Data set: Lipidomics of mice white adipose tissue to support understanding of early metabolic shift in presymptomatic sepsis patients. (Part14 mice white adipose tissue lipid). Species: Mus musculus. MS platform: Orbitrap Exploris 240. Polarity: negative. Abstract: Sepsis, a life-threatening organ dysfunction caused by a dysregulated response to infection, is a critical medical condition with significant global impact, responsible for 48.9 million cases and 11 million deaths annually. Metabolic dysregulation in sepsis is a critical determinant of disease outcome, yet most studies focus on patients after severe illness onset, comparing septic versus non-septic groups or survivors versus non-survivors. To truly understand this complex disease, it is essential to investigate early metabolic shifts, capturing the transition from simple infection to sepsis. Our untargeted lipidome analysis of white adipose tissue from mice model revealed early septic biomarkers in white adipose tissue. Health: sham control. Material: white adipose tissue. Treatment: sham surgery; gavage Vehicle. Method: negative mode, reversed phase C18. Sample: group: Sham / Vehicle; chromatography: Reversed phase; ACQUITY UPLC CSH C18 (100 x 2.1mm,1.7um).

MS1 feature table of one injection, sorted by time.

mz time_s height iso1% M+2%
203.074 393 8.9e5 - -
842.146 393 8.2e5 - -
733.175 393 7.0e5 - -
626.236 393 6.9e5 - -
751.159 393 6.5e5 - -
636.266 393 5.2e5 - -
227.493 393 4.7e5 - -
628.234 393 3.6e5 - -
826.100 393 1.0e6 - -
611.132 393 9.6e5 47 37
567.088 393 9.3e5 40 -
868.531 393 9.3e5 30 -
788.545 393 5.6e5 - -
930.503 393 5.5e5 - -
553.231 393 5.1e5 - -
555.229 394 5.5e5 - -
790.515 394 5.1e5 - -
880.213 395 3.8e5 - -
592.194 395 3.7e5 - -
849.110 396 4.3e5 - -
288.936 396 4.2e5 - -
231.918 396 3.5e5 - -
612.485 396 2.5e5 - -
712.452 396 2.2e5 - -
491.359 396 2.1e5 - -
378.918 396 1.7e5 - -
590.333 397 5.7e5 - -
629.474 397 5.3e5 - -
602.455 397 4.5e5 - -
569.195 397 3.7e5 - -
422.230 397 3.4e5 - -
310.931 397 2.4e5 - -
571.192 397 2.3e5 - -
865.162 397 1.6e5 - -
225.897 397 1.2e6 - -
486.280 397 1.1e6 40 -
530.270 397 9.8e5 43 -
560.212 397 7.3e5 - -
485.273 397 7.2e5 - -
217.866 397 6.7e5 - -
229.920 397 6.0e5 - -
514.276 397 5.9e5 42 -
241.946 397 5.3e5 - -
554.222 397 4.6e5 - -
544.193 397 4.4e5 - -
599.228 397 4.4e5 - -
545.347 397 4.2e5 36 -
277.184 397 3.5e5 - -
440.889 397 3.1e5 - -
544.350 397 1.9e5 - -
320.886 397 1.6e5 - -
325.184 398 1.2e6 25 -
215.868 398 1.1e6 - -
352.853 398 6.6e5 - -
297.153 398 6.0e5 - -
887.671 398 5.5e5 70 -
609.258 398 4.9e5 - -
620.282 398 4.7e5 - -
205.988 398 4.7e5 - -
420.841 398 4.4e5 - -
227.894 398 4.2e5 - -
575.356 398 3.7e5 - -
530.354 398 3.6e5 - -
291.200 398 3.1e5 - -
231.932 398 2.5e5 - -
309.174 398 2.4e5 - -
252.916 398 2.0e5 - -
677.347 398 1.9e5 - -
307.937 398 1.8e5 - -
563.227 398 1.7e5 - -
317.965 398 1.7e5 - -
339.200 399 6.1e5 24 -
685.378 399 4.8e5 51 32
931.678 399 4.1e5 38 -
265.148 399 4.1e5 - -
550.484 399 3.7e5 37 -
954.123 399 3.5e5 94 57
695.406 399 3.3e5 45 -
563.334 399 2.6e5 28 43
343.994 399 2.5e5 - -
624.306 399 2.0e5 - -
574.361 399 1.9e5 - -
522.195 399 1.8e5 - -
772.557 399 1.6e5 - -
664.477 399 9.9e5 53 11
879.127 399 2.3e5 37 35
367.906 399 1.8e5 - -
603.224 400 3.9e5 - -
305.215 400 2.0e5 - -
953.122 401 4.2e5 - -
885.550 401 3.3e5 51 -
856.455 401 2.6e5 62 -
840.411 401 2.0e5 - -
697.491 401 1.8e5 - -
892.488 401 1.6e5 70 -
762.469 401 8.3e5 45 13
824.439 401 5.2e5 44 14
892.426 401 3.8e5 56 17
737.536 401 3.6e5 53 46
239.903 401 3.3e5 - -
